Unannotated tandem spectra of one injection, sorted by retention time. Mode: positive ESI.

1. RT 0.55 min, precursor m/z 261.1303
119.0365 6
120.0801 9
129.1010 6
130.0884 9
132.1021 18
136.0640 8
186.0511 6
197.1285 18
242.1452 6
261.1305 100

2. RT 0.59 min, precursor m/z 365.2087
129.1027 47
130.0848 55
141.1024 79
147.1110 77
157.0959 77
185.0906 100
185.1629 72
244.1275 47
262.1376 77
333.1791 44

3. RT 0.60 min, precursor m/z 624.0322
477.9873 5
540.0038 12
622.0287 100

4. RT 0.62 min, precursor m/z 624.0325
477.9869 4
540.0044 12
622.0286 100

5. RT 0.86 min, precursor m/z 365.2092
129.1008 53
130.0862 40
147.1125 57
157.0965 100
167.0804 32
185.0904 46
185.1626 47
238.1169 36
262.1385 87
284.1230 60

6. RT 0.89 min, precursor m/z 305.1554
128.9302 14
142.1186 13
169.0637 20
171.0762 13
186.0887 29
187.0889 27
190.0593 13
197.1275 14
223.0528 40
305.1561 100

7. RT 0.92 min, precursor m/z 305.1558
108.0675 7
161.0893 7
181.1090 8
185.0795 7
186.0899 15
187.1438 7
190.0552 8
193.0511 7
292.8936 8
305.1549 100

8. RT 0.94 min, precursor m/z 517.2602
112.0500 57
136.0617 20
152.0554 100
153.0579 12
157.1028 15
195.0725 11
277.1958 12
365.9648 13
367.8418 13
452.2033 14

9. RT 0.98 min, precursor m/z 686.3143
152.0536 31
244.1648 40
301.1867 17
398.2365 100
399.2404 36
540.0049 16
603.0200 15
622.0305 19
623.0312 21
686.3099 62

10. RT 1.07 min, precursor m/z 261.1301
104.0573 12
125.0460 13
130.0691 18
141.0871 17
141.1036 15
144.0790 18
153.9940 12
170.0453 12
257.9818 13
261.1291 100

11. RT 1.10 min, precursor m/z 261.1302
110.0686 12
111.0070 12
114.0920 15
132.0864 12
132.1047 14
136.0545 12
143.0655 14
159.0871 20
172.9896 16
261.1297 100

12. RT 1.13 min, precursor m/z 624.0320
477.9878 5
540.0045 12
558.0146 5
622.0291 100

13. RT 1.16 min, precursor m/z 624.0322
477.9873 4
540.0040 12
622.0289 100

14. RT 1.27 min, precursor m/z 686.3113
112.0502 19
226.1539 17
244.1651 39
301.1898 37
398.2364 100
399.2407 46
400.2379 16
602.0240 16
622.0233 19
686.3163 59

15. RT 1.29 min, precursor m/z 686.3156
147.1142 14
152.0573 14
301.1847 46
398.2365 100
399.2406 28
540.0012 20
602.0272 37
622.0286 38
655.9383 14
686.3132 52

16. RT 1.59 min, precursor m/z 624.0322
477.9873 4
540.0045 11
622.0293 100

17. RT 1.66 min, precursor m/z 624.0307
477.9873 5
540.0041 13
558.0143 4
622.0286 100

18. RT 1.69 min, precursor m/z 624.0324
477.9883 5
540.0046 14
622.0289 100

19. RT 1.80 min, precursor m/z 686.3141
129.1008 16
130.0860 15
244.1639 27
301.1847 16
398.2361 100
399.2401 23
540.0089 17
602.0229 25
622.0210 22
686.3157 38

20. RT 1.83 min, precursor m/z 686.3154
244.1638 46
301.1880 18
398.2377 100
399.2423 27
477.9948 25
582.0121 18
602.0305 17
622.0264 22
623.0234 18
686.3168 49

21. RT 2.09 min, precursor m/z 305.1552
84.9663 13
136.0630 12
145.0601 19
148.0802 13
151.1119 14
175.1165 21
181.1251 14
190.8727 19
263.2415 14
305.1548 100

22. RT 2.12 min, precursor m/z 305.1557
66.0536 15
101.8510 14
120.0809 18
136.0844 12
138.0672 15
174.9929 13
188.1064 13
230.7933 12
231.0440 13
305.1541 100

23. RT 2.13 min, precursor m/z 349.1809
120.0804 21
129.1053 16
136.0652 12
152.0614 10
173.1283 12
185.1681 11
217.0734 11
296.2027 10
315.1230 11
349.1812 100

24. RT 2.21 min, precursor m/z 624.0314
477.9881 5
540.0044 11
622.0288 100

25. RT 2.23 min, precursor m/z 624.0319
477.9872 5
540.0040 12
622.0286 100

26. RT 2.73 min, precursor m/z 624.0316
477.9878 5
540.0043 12
622.0287 100

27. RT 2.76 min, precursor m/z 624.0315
477.9880 5
540.0050 13
622.0287 100

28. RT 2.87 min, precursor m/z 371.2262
110.0709 24
129.1023 56
133.0866 49
173.1278 100
177.1051 19
186.1232 31
229.1549 24
266.1304 24
309.0028 19
323.1432 19

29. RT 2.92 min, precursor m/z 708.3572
129.1024 100
183.1461 33
187.0684 32
211.1447 27
240.0985 33
313.1894 33
369.1689 27
480.2454 30
520.7443 26
585.3130 27

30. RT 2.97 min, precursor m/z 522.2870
129.1023 60
141.1018 31
157.0969 37
169.0957 33
185.1651 100
213.1614 74
238.1198 32
244.1296 64
284.1214 31
371.1570 37

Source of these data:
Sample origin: Homo sapiens
Acquired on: maXis
Material: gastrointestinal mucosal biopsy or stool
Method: aqueous extract, maXis
Data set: Human dataset
